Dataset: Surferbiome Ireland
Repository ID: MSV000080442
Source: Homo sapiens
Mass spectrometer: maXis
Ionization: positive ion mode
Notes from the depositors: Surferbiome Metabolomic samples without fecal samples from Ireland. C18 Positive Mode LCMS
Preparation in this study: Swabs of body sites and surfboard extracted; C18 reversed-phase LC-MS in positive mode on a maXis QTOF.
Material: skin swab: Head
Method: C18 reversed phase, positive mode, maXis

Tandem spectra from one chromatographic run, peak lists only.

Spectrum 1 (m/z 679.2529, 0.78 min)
185.0834[98],248.8887[99],261.2339[149],311.0421[111],337.1057[944],338.1092[208],359.0844[103],364.7378[99],365.1380[1000],366.1439[275],385.9944[103],493.1076[107],503.0358[120],551.5253[105]

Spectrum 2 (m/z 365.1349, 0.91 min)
165.0763[100],167.0720[276],171.1060[93],178.0897[106],183.0961[151],185.0807[154],185.1077[93],207.0267[111],207.0667[181],216.9795[106],223.0995[111],245.0712[103],298.1030[120],365.1372[1000]

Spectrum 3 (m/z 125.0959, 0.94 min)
96.0604[446],96.9061[46],105.0687[400],107.0838[923],108.0915[369],122.0213[492],125.0934[1000]

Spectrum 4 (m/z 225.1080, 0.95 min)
99.0429[569],99.0825[431],103.0693[468],105.0300[431],135.0823[679],161.1305[468],165.0960[468],183.0983[449],184.9847[440],189.1264[486],190.0872[440],191.0448[495],206.0782[440],225.1095[1000]

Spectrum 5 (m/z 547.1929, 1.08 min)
91.0544[74],116.9609[83],155.1243[93],198.1294[75],233.0818[140],311.1192[83],337.1054[1000],338.1110[275],359.1710[97],370.1145[97],387.1591[83],389.0898[76],433.1967[92],526.9835[75]

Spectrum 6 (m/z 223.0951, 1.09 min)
90.0556[393],107.0874[526],119.0511[489],143.1040[393],153.0466[400],159.9713[415],162.9347[370],176.9958[422],184.1057[430],187.1008[748],204.0856[407],206.1524[541],212.0680[481],223.0922[1000]

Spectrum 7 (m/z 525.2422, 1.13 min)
141.0875[138],153.0171[161],177.1100[146],182.9961[207],214.1166[141],243.0805[168],265.0290[143],285.0292[141],325.1095[151],337.1062[825],365.1351[1000],366.1363[232],393.1032[170],451.2412[143]

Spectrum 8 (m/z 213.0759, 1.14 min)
79.0521[545],94.0374[678],105.0341[512],108.0894[545],109.0634[496],124.0808[479],125.0547[512],151.0399[1000],153.0539[545],165.0551[876],168.0901[521],195.0690[504],196.1365[496],198.1320[504]

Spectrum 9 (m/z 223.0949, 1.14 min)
90.0537[582],91.0600[616],107.0894[709],123.0864[488],135.0800[814],145.0940[523],158.0394[1000],159.9719[895],174.0856[698],178.1242[605],182.1178[640],195.1467[675],196.0753[849],199.0621[535]

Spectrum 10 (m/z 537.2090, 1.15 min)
90.0556[95],112.0749[91],114.0511[83],188.0672[104],223.0894[114],225.0795[111],225.1095[183],292.0591[105],297.2489[105],315.1501[91],320.1027[104],337.1031[1000],340.3443[95],365.1326[146]

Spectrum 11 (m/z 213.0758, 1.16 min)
106.0358[893],125.9924[529],126.0615[603],139.0689[521],143.9995[546],150.0623[595],151.0407[793],153.0540[554],155.0697[827],163.0375[611],165.0551[529],195.0632[835],196.1310[917],213.0775[1000]

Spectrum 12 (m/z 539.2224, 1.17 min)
167.0660[141],177.8351[115],182.0830[113],211.0589[109],225.1085[193],254.1120[123],267.1594[136],293.1540[117],295.1143[117],309.0154[123],337.1046[1000],338.1058[326],339.0556[141],365.1301[247]

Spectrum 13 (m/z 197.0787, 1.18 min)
114.0906[570],137.0602[690],140.0293[730],151.0831[580],156.9642[560],161.1003[520],163.0717[550],169.1639[520],178.9742[480],179.1524[650],184.0544[610],188.0291[740],195.0385[450],197.0807[1000]

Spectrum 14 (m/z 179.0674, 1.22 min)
96.0413[736],135.0801[819],142.0952[958],143.1053[916],144.1093[695],157.9720[555],161.0802[541],162.0074[861],162.9906[653],167.0661[903],171.9991[83],179.0657[1000]

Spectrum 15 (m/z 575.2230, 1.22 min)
155.0624[304],178.0500[304],231.1199[354],236.0628[315],261.1233[381],313.1386[298],331.2120[376],334.1088[315],337.1051[1000],338.1154[326],365.1376[895],408.0739[365],414.2651[348],529.1396[326]

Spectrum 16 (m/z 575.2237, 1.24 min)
227.0910[294],261.1053[260],261.1760[264],298.0754[230],305.1523[285],335.7383[251],337.0996[617],337.1931[226],365.1332[1000],366.1387[396],367.1599[260],403.1455[221],431.1096[268],498.8756[230]

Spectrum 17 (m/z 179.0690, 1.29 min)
101.0591[542],109.0360[551],119.0490[458],120.9783[430],125.0948[710],136.0753[1000],141.9625[617],143.1063[486],152.0983[551],159.0732[598],160.1024[477],161.0625[598],162.0837[720],171.0895[804]

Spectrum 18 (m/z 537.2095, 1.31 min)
147.0811[152],149.0572[155],165.0961[150],191.0285[160],205.0950[188],208.0950[155],225.1102[438],291.1191[150],336.6534[136],337.0073[162],337.1041[1000],338.1075[181],361.1214[150],365.0986[162]

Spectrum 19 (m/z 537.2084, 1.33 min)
97.0981[153],181.0866[156],183.1011[199],186.0826[150],190.1120[165],209.0826[194],221.0776[344],225.1084[260],226.1086[176],227.0642[153],229.0845[220],337.1048[1000],338.1039[529],365.1251[185]

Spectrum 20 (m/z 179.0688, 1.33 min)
95.9711[361],101.0911[243],120.0662[373],129.9070[441],143.1063[1000],148.0542[305],153.1401[361],157.9695[350],160.0726[249],161.1105[288],162.0074[356],162.0783[305],163.0921[322],175.0285[316]

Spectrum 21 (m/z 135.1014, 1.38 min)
89.0588[580],106.0306[280],117.0901[285],135.1000[1000]

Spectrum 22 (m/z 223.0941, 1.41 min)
95.0580[195],122.0564[195],126.0459[451],151.1003[200],159.9669[313],164.0810[185],167.0840[302],183.0983[287],187.9692[338],189.1292[282],197.0228[369],206.0868[261],209.0480[267],223.0918[1000]

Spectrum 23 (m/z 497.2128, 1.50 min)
93.9623[42],167.0701[48],185.0774[42],194.0542[43],209.0813[43],229.0724[41],235.0559[46],281.0963[50],337.1052[1000],338.1092[219],339.1099[104],346.0474[43],366.1360[43],377.1298[45]

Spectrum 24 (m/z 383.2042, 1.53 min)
150.0586[232],151.0953[237],181.0864[250],183.0977[640],203.0871[254],223.0930[1000],225.1105[952],233.1761[320],253.1179[333],331.1139[241],343.1690[281],366.3070[241],381.1588[290],381.1937[250]

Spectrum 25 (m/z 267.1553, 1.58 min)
116.9651[930],123.0797[778],147.0881[861],161.0750[861],188.1135[847],192.1481[778],197.0088[833],205.1945[805],208.0661[972],208.1034[764],219.0663[930],239.1512[1000],251.1263[778],258.0627[778]

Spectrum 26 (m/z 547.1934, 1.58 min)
160.9943[98],195.0773[133],235.1015[115],237.1174[85],251.1263[85],292.0624[87],335.1084[89],337.1053[1000],338.0039[85],338.1092[256],347.1501[93],352.7838[89],373.1679[93],379.0197[85]

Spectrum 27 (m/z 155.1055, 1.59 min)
81.0708[320],95.0487[418],95.0851[353],97.0334[431],109.0608[170],109.1032[399],113.9683[386],128.0737[503],131.9722[183],137.0602[327],137.0997[229],138.0907[510],139.0782[471],155.1067[1000]

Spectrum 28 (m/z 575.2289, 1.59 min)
110.8576[319],225.1077[266],239.0006[261],260.8933[309],297.1289[256],305.1801[256],337.1039[1000],338.1087[275],339.1048[304],365.1399[739],366.1405[430],489.1996[290],514.1573[329],544.9576[324]

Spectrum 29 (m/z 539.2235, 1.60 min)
149.0571[89],195.0572[83],224.0934[81],225.1092[214],226.1095[86],265.1098[75],287.0362[78],313.1207[75],315.1147[95],337.1025[1000],338.1123[249],339.1121[79],341.2569[83],365.1398[155]

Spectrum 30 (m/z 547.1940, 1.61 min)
141.0922[74],151.0758[87],199.0621[94],225.1162[107],233.0809[152],257.1408[79],331.1033[94],337.1054[1000],337.1530[84],337.1932[90],338.1071[424],421.2652[80],445.0386[102],484.2444[94]

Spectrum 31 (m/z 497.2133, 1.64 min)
150.0781[101],158.0569[69],168.1055[70],170.0648[85],185.0811[173],187.0790[102],229.0002[82],246.1178[69],297.0433[69],337.1040[1000],337.1493[73],338.1110[206],347.1376[76],495.2504[91]

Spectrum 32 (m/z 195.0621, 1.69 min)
99.0805[492],124.0786[523],133.0833[898],134.0857[461],136.0707[430],137.0579[445],147.0400[375],155.0698[469],159.0983[367],169.1329[398],178.1030[438],179.1068[430],190.9817[531],195.0604[1000]

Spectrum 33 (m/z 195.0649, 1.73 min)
99.0409[264],99.0765[271],122.0630[329],131.0831[355],133.0821[239],136.0845[329],151.0367[439],155.0697[271],169.1328[413],176.9878[413],177.1153[284],178.0870[471],178.1321[200],195.0611[1000]

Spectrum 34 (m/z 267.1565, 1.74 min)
89.9801[654],97.9893[1000],118.0878[731],158.1018[731],161.0599[667],163.1148[910],167.9483[782],173.1008[641],179.0621[833],209.1025[705],244.0235[718],251.1483[667],251.1893[680],265.1422[757]

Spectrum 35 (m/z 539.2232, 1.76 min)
141.0190[89],223.0962[96],225.1087[469],227.0880[101],265.0613[90],266.1044[111],283.1161[92],325.1655[100],335.1375[110],337.1049[1000],338.0733[93],338.1093[529],339.1199[90],365.1354[254]

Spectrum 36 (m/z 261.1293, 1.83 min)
84.0437[135],87.0441[173],105.0708[164],116.0661[159],169.1200[144],183.1070[157],200.0843[161],218.1024[144],221.0745[137],227.0851[141],244.1416[164],245.0930[152],259.1305[139],261.1302[1000]

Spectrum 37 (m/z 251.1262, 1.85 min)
122.0542[323],130.0269[372],155.0350[317],160.0574[437],163.0082[366],174.1144[366],179.1069[350],214.0030[377],216.0931[295],216.1281[284],217.1990[323],222.2286[290],228.0745[388],251.1224[1000]

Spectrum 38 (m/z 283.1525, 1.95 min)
89.0605[365],105.0667[393],142.0288[433],158.0869[326],170.1193[382],183.0580[376],192.0298[371],197.0842[320],200.1237[410],223.0970[652],239.1452[360],243.0961[466],257.0612[343],283.1500[1000]

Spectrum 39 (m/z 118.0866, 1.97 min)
100.0385[206],118.0863[1000]

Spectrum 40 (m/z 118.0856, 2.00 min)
85.9423[67],98.9757[131],100.0803[186],113.9663[97],118.0880[1000]

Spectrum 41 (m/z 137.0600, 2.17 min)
81.0745[50],84.9776[42],91.0507[109],116.0834[71],117.9563[58],120.0793[76],122.0357[54],127.0187[7],137.0594[1000]

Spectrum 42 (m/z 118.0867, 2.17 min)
107.5158[398],118.0859[1000]

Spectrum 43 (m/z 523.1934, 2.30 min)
125.0904[64],132.1025[64],137.0641[63],183.0500[63],195.1008[80],196.1013[97],209.0834[83],221.0747[69],251.1276[111],297.1302[82],337.1042[1000],338.1083[221],365.1363[84],409.1468[68]

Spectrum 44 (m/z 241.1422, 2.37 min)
107.0853[216],141.0945[344],149.0945[336],154.0539[178],176.1109[175],177.0565[194],181.0856[331],195.0961[178],205.1195[265],207.1348[271],220.0942[175],223.1278[251],232.0241[175],241.1412[1000]

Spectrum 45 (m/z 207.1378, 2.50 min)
83.0426[447],95.0844[506],107.0481[435],145.0509[424],149.0972[641],153.0917[629],161.1469[482],163.0768[453],164.0734[424],165.1446[547],171.1026[541],189.1210[794],190.1421[535],207.1398[1000]

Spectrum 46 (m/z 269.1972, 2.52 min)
112.0872[319],117.0705[76],158.1086[69],160.0876[69],181.0570[116],181.0864[98],192.1481[75],205.1233[96],209.0782[108],249.0296[67],250.0734[80],250.1158[110],251.1659[66],269.1979[1000]

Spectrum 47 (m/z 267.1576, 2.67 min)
111.0789[119],145.1010[121],157.0873[298],171.0810[107],175.0923[128],191.1085[158],209.1206[104],213.1112[406],214.1202[148],231.0972[111],231.1231[896],249.1124[1000],249.1450[149],267.1550[868]

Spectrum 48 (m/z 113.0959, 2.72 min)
95.0842[259],95.0996[508],96.0451[302],113.0945[1000]

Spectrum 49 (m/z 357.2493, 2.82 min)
105.0340[262],107.0853[153],112.0855[578],154.1305[134],155.1061[211],163.0767[568],167.0736[128],193.0861[168],217.1229[182],338.1683[157],340.2184[137],355.0874[132],355.1511[126],357.2491[1000]

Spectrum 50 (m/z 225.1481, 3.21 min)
100.0821[372],119.0835[331],133.0993[252],149.0958[293],165.1265[290],166.0934[262],183.1384[421],191.1046[355],191.1488[586],207.1391[386],208.1363[310],209.1199[590],209.1523[386],225.1451[1000]

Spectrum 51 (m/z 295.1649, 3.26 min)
107.0481[490],107.0831[421],121.0387[456],133.0647[1000],137.0973[574],191.1055[500],211.1290[836],217.1555[540],223.0718[381],259.1687[540],277.1552[475],288.1719[401],293.1276[391],295.1645[842]

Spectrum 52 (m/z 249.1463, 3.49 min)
117.0941[130],126.0949[127],128.0624[125],149.0946[132],159.0354[121],167.1095[136],173.1321[155],176.1399[136],183.0739[125],190.2433[121],191.0914[163],207.0952[136],240.1419[125],249.1441[1000]

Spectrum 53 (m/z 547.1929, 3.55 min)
125.0603[92],181.0499[78],181.1267[60],213.0562[66],233.0794[183],243.0991[67],337.1053[1000],337.1917[85],338.1067[263],339.1119[65],355.1150[69],479.2531[65],544.2772[94],545.1695[137]

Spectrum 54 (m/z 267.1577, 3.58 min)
87.0441[124],109.0630[155],124.0764[120],137.0952[120],149.0984[122],155.0846[137],165.1114[144],171.0774[131],192.1097[131],209.1343[148],248.1783[259],249.1067[166],249.1503[279],267.1567[1000]

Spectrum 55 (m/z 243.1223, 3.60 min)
119.0865[456],127.0731[930],137.0393[462],139.0749[481],151.1163[506],155.1069[722],166.0552[456],179.1002[766],180.1088[741],205.1632[500],207.1394[481],209.1530[778],225.1129[1000],234.1030[462]

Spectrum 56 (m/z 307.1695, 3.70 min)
99.0449[622],105.0687[570],107.0484[548],109.1016[822],111.1194[607],131.0482[822],147.0790[600],173.0936[771],187.1106[585],188.1109[1000],189.1100[556],212.0592[496],229.1506[533],251.2120[533]

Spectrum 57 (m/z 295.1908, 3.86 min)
121.0657[564],121.1007[1000],125.0569[369],167.0077[590],167.1051[359],175.1099[374],185.0183[374],190.1392[436],205.0976[359],209.1129[738],261.1823[472],277.1787[600],279.1571[523],295.1881[943]

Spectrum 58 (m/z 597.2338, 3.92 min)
167.0731[492],179.0695[360],181.0492[375],191.0721[929],219.1046[322],225.0706[280],227.1263[1000],245.1408[819],263.0873[373],267.1051[292],357.1356[265],415.2310[779],417.1577[634],595.3449[514]

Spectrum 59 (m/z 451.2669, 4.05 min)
99.0438[103],133.0858[120],161.0963[119],163.0744[157],177.1122[93],221.1210[106],251.1256[109],336.1829[100],415.2359[119],431.2271[92],433.2125[99],449.2198[344],449.2507[506],451.2670[1000]

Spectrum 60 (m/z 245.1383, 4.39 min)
95.0833[465],97.1020[638],115.0725[425],121.1031[402],167.1458[567],181.0947[402],191.1110[402],209.1517[1000],210.1554[945],211.1371[465],216.1460[449],227.0613[441],235.1110[465],238.9917[394]
